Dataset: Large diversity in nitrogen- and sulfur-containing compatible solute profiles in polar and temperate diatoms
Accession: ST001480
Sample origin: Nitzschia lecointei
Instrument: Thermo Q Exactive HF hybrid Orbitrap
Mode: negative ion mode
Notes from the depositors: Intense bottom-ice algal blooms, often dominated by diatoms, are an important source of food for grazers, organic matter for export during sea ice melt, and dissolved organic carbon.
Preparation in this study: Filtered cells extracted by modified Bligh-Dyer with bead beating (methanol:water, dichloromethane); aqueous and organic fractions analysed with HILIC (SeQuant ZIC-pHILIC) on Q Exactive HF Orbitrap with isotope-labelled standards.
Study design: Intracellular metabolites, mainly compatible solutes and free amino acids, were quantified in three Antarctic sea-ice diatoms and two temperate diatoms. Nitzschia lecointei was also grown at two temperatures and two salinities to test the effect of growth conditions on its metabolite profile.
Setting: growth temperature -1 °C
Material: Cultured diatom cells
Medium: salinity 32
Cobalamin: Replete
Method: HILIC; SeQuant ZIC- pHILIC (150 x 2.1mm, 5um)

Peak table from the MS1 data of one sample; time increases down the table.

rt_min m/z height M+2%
19.61 61.115 5.5e5 -
19.61 60.869 5.4e5 -
19.61 120.019 1.4e5 -
19.61 114.935 1.2e5 -
19.61 119.060 8.8e4 -
19.63 66.009 4.6e5 -
19.63 108.019 4.0e5 -
19.64 249.970 1.1e5 -
19.66 67.029 2.0e5 -
19.66 88.003 1.4e5 -
19.66 84.008 1.3e5 -
19.66 96.968 1.3e5 -
19.66 272.924 1.1e5 -
19.69 222.915 1.6e5 -
19.69 112.998 1.3e5 -
19.70 162.959 1.1e5 -
19.75 61.004 2.8e5 -
19.75 201.078 1.7e5 -
19.77 206.952 1.5e5 -
19.78 191.093 1.1e5 -
19.78 230.105 9.0e4 -
19.80 89.013 1.9e5 -
19.80 184.062 1.3e5 -
19.81 72.008 1.7e5 -
19.81 94.992 1.0e5 -
19.83 67.029 2.7e5 -
19.83 165.077 1.8e5 -
19.83 112.039 1.2e5 -
19.83 179.057 7.5e4 -
19.85 166.054 1.4e5 -
19.85 122.966 1.3e5 -
19.85 283.637 7.2e4 -
19.86 213.073 2.2e5 -
19.86 60.974 1.7e5 -
19.89 115.003 1.3e5 -
19.92 61.027 3.0e5 -
19.94 76.990 2.9e5 -
19.96 87.019 1.8e5 -
19.97 135.944 1.6e5 -
19.99 71.013 1.9e5 -
19.99 117.018 1.1e5 -
20.00 120.019 2.0e5 -
20.00 96.056 1.4e5 -
20.00 114.935 1.1e5 -
20.00 112.998 9.5e4 -
20.02 108.056 1.4e5 -
20.03 171.011 1.4e5 -
20.05 222.915 1.7e5 -
20.07 61.005 3.0e5 -
20.08 146.035 2.8e5 -
20.08 191.057 1.5e5 -
20.08 143.107 1.4e5 -
20.08 161.083 1.3e5 -
20.08 188.057 1.1e5 -
20.10 115.039 1.6e5 -
20.11 115.075 1.4e5 -
20.11 114.055 1.3e5 -
20.16 61.004 2.3e5 -
20.16 227.427 2.1e5 -
20.18 75.993 2.3e5 -
20.19 213.073 2.0e5 -
20.21 61.027 2.8e5 -
20.21 133.984 1.5e5 -
20.25 82.040 6.1e5 -
20.25 130.040 5.8e5 -
20.25 147.067 3.2e5 -
20.25 113.034 2.8e5 -
20.25 69.008 2.4e5 -
20.25 201.078 2.2e5 -
20.25 84.008 2.0e5 -
20.25 84.019 1.9e5 -
20.25 151.050 1.6e5 -
20.25 98.035 1.6e5 -
20.25 112.039 1.5e5 -
20.25 200.094 1.5e5 -
20.25 133.059 1.5e5 -
20.25 160.062 1.2e5 -
20.27 150.066 7.2e5 -
20.27 110.035 7.0e5 -
20.27 107.024 6.6e5 -
20.27 95.024 5.8e5 -
20.27 175.062 5.3e5 -
20.27 159.067 5.3e5 -
20.27 108.019 5.0e5 -
20.27 90.009 4.9e5 -
20.27 125.035 4.7e5 -
20.27 186.078 4.6e5 -
20.27 162.066 4.3e5 -
20.27 160.051 4.1e5 -
20.27 96.008 2.8e5 -
20.27 139.050 2.5e5 -
20.27 166.061 2.5e5 -
20.27 140.046 2.1e5 -
20.27 134.071 2.0e5 -
20.27 193.073 2.0e5 -
20.27 96.056 1.9e5 -
20.27 184.062 1.8e5 -
20.27 123.019 1.8e5 -
20.27 135.944 1.7e5 -
20.27 178.061 1.6e5 -
20.27 280.906 1.6e5 -
20.27 179.057 1.5e5 -
20.27 176.046 1.5e5 -
20.27 225.089 1.4e5 -
20.27 104.024 1.3e5 -
20.27 191.093 1.2e5 -
20.29 124.051 5.1e5 -
20.29 121.040 4.9e5 -
20.29 187.062 4.1e5 -
20.29 173.046 3.1e5 -
20.29 228.089 1.9e5 -
20.29 138.030 1.8e5 -
20.29 165.077 1.7e5 -
20.29 119.060 1.6e5 -
20.29 100.039 1.5e5 -
20.29 174.067 1.5e5 -
20.29 142.040 1.3e5 -
20.29 126.030 1.0e5 -
20.30 89.023 1.3e5 -
20.30 228.070 1.2e5 -
20.32 61.027 3.0e5 -
20.32 173.083 2.0e5 -
20.32 88.003 1.1e5 -
20.33 61.010 2.0e5 -
20.35 112.998 1.5e5 -
20.35 98.955 1.0e5 -
20.35 114.935 9.9e4 -
20.38 65.997 6.1e5 -
20.38 111.019 4.7e5 -
20.38 60.974 1.4e5 -
20.38 141.030 1.1e5 -
20.40 72.992 2.0e5 -
20.40 96.968 1.4e5 -
20.41 108.019 6.2e5 -
20.41 97.040 4.8e5 -
20.41 138.066 3.8e5 -
20.41 94.003 3.7e5 -
20.41 60.957 3.0e5 -
20.41 120.019 2.4e5 -
20.41 72.008 2.4e5 -
20.41 117.018 1.4e5 -
20.41 101.035 1.4e5 -
20.41 184.062 1.4e5 -
20.41 99.008 1.0e5 -
20.43 206.952 1.5e5 -
20.43 206.163 1.1e5 -
20.45 136.939 1.9e5 -
20.45 122.966 1.2e5 -
20.46 165.019 2.0e5 -
20.46 128.034 1.9e5 -
20.46 272.924 1.4e5 -
20.48 174.974 8.2e4 -
20.49 61.027 3.0e5 -
20.49 166.054 1.3e5 -
20.51 227.423 2.1e5 -
20.51 147.019 8.8e4 -
20.53 110.035 5.8e5 -
20.53 60.869 5.1e5 -
20.53 61.115 4.9e5 -
20.53 149.046 4.4e5 -
20.53 152.046 4.2e5 -
20.53 69.008 4.2e5 -
20.53 76.003 3.8e5 -
20.53 177.077 3.7e5 -
20.53 116.024 3.1e5 -
20.53 164.046 2.8e5 -
20.53 198.078 2.5e5 -
20.53 134.071 2.4e5 -
20.53 96.056 2.0e5 -
20.53 123.019 1.9e5 -
20.53 89.013 1.9e5 -
20.53 150.030 1.9e5 -
20.53 174.067 1.8e5 -
20.53 200.057 1.7e5 -
20.53 119.060 1.5e5 -
20.53 100.003 1.3e5 -
20.53 164.082 1.2e5 -
20.53 185.083 1.1e5 -
20.53 131.082 1.1e5 -
20.54 95.979 1.3e5 -
20.54 88.003 1.0e5 -
20.57 222.915 1.7e5 -
20.57 135.030 1.6e5 -
20.57 191.093 1.4e5 -
20.57 162.959 1.3e5 -
20.57 84.008 1.2e5 -
20.57 225.089 1.2e5 -
20.59 112.984 9.9e4 -
20.60 73.028 1.2e5 -
20.62 144.056 3.2e5 -
20.62 210.078 1.8e5 -
20.64 118.040 6.7e5 -
20.64 90.009 4.0e5 -
20.64 61.018 3.7e5 -
20.65 214.080 2.1e5 -
20.70 60.978 2.6e5 -
20.70 88.003 1.6e5 -
20.72 60.975 1.7e5 -
20.72 272.924 1.4e5 -
20.72 171.011 1.1e5 -
20.72 162.959 1.1e5 -
20.73 141.000 1.9e5 -
20.73 190.974 1.7e5 -
20.73 249.970 1.0e5 -
20.78 60.957 3.1e5 -
20.78 102.055 1.8e5 -
20.78 114.935 1.2e5 -
20.79 158.007 4.5e5 -
20.81 132.983 4.2e5 -
20.81 60.947 3.6e5 -
20.81 61.036 3.2e5 -
20.81 61.998 2.0e5 -
20.81 114.055 1.7e5 -
20.83 73.028 1.3e5 -
20.84 222.915 1.3e5 -
20.84 108.039 1.2e5 -
20.86 80.964 6.6e5 -
20.86 61.115 4.8e5 -
20.86 61.010 1.9e5 -
20.86 157.123 1.9e5 -
20.86 210.078 1.5e5 -
20.86 60.973 1.5e5 -
20.87 61.027 3.5e5 -
20.89 66.009 5.4e5 -
20.89 67.029 2.3e5 -
20.89 337.907 1.6e5 -
20.89 133.984 1.5e5 -
20.89 94.003 1.4e5 -
20.89 98.035 1.4e5 -
20.89 115.014 1.3e5 -
20.89 179.057 1.1e5 -
20.89 162.959 1.0e5 -
20.89 193.073 9.6e4 -
20.90 61.017 5.2e5 -
20.90 184.062 1.4e5 -
20.90 191.093 1.3e5 -
20.90 165.019 1.3e5 -
20.92 76.003 2.0e5 -
20.92 165.077 1.8e5 -
20.92 84.019 1.5e5 -
20.92 174.974 9.3e4 -
20.94 156.942 3.0e5 -
20.94 143.107 1.5e5 -
20.94 122.967 1.1e5 -
20.94 256.911 7.5e4 -
20.95 166.054 1.1e5 -
20.97 227.425 2.1e5 -
20.97 133.059 1.3e5 -
20.97 100.003 1.1e5 -
20.98 107.043 6.7e5 -
20.98 171.067 6.4e5 -
20.98 157.051 6.1e5 -
20.98 61.115 3.6e5 -
20.98 173.046 3.0e5 -
20.98 173.083 2.3e5 -
20.98 178.062 1.9e5 -
20.98 201.078 1.9e5 -
20.98 134.981 1.6e5 -
20.98 228.089 1.5e5 -
20.98 164.082 1.3e5 -
20.98 135.944 1.2e5 -
20.98 203.093 1.0e5 -
21.00 96.968 1.4e5 -
21.00 102.055 1.2e5 -
21.00 89.023 1.0e5 -
21.03 115.075 9.3e4 -
21.03 283.637 7.6e4 -
21.06 193.073 1.2e5 -
21.08 214.078 1.2e5 -
21.08 272.924 1.1e5 -
21.08 283.265 8.6e4 -
21.11 238.949 3.2e5 -
21.14 89.013 2.1e5 -
21.14 191.057 1.5e5 -
21.14 107.037 1.4e5 -
21.14 101.060 1.2e5 -
21.14 205.073 1.2e5 -
21.14 102.055 9.1e4 -
21.16 60.958 2.2e5 -
21.16 206.952 1.9e5 -
21.16 94.992 1.8e5 -
21.16 171.011 1.1e5 -
21.16 101.035 1.1e5 -
21.17 216.089 2.5e5 -
21.17 134.071 1.5e5 -
21.17 112.039 1.4e5 -
21.17 119.060 1.4e5 -
21.17 166.054 1.3e5 -
21.19 61.004 2.4e5 -
21.20 61.017 6.8e5 -
21.22 114.055 1.6e5 -
21.22 115.075 1.4e5 -
21.23 61.005 2.6e5 -
21.23 162.959 1.2e5 -
21.25 100.985 2.6e5 -
21.25 246.930 2.1e5 -
21.25 135.030 1.2e5 -
21.27 61.027 3.3e5 -
21.30 283.264 1.5e5 -
21.32 61.004 3.3e5 -
21.32 84.019 2.2e5 -
21.32 188.954 1.9e5 -
21.32 214.933 9.6e4 -
21.33 140.965 3.8e5 -
21.33 108.056 1.5e5 -
21.33 80.011 1.2e5 -
21.35 183.067 1.7e5 -
21.35 171.011 1.1e5 -
21.36 132.983 4.5e5 -
21.36 329.206 3.9e5 -
21.36 61.027 3.0e5 -
21.36 60.957 2.7e5 -
21.36 122.966 1.4e5 -
21.36 114.935 1.2e5 -
21.38 135.944 1.2e5 -
21.39 110.035 5.3e5 -
21.39 133.059 1.5e5 -
21.39 133.984 1.2e5 -
21.39 228.070 8.1e4 -
21.43 172.976 2.8e5 -
21.43 280.906 1.7e5 -
21.43 107.037 1.4e5 -
21.43 96.969 1.4e5 -
21.43 176.932 1.2e5 -
21.44 148.961 3.5e5 -
21.44 272.924 1.1e5 -
21.44 337.906 1.1e5 -
21.46 143.107 1.4e5 -
21.46 222.915 1.4e5 -
21.48 227.421 1.7e5 -
21.48 190.974 1.5e5 -
21.51 61.115 5.0e5 -
21.55 90.018 2.2e5 -
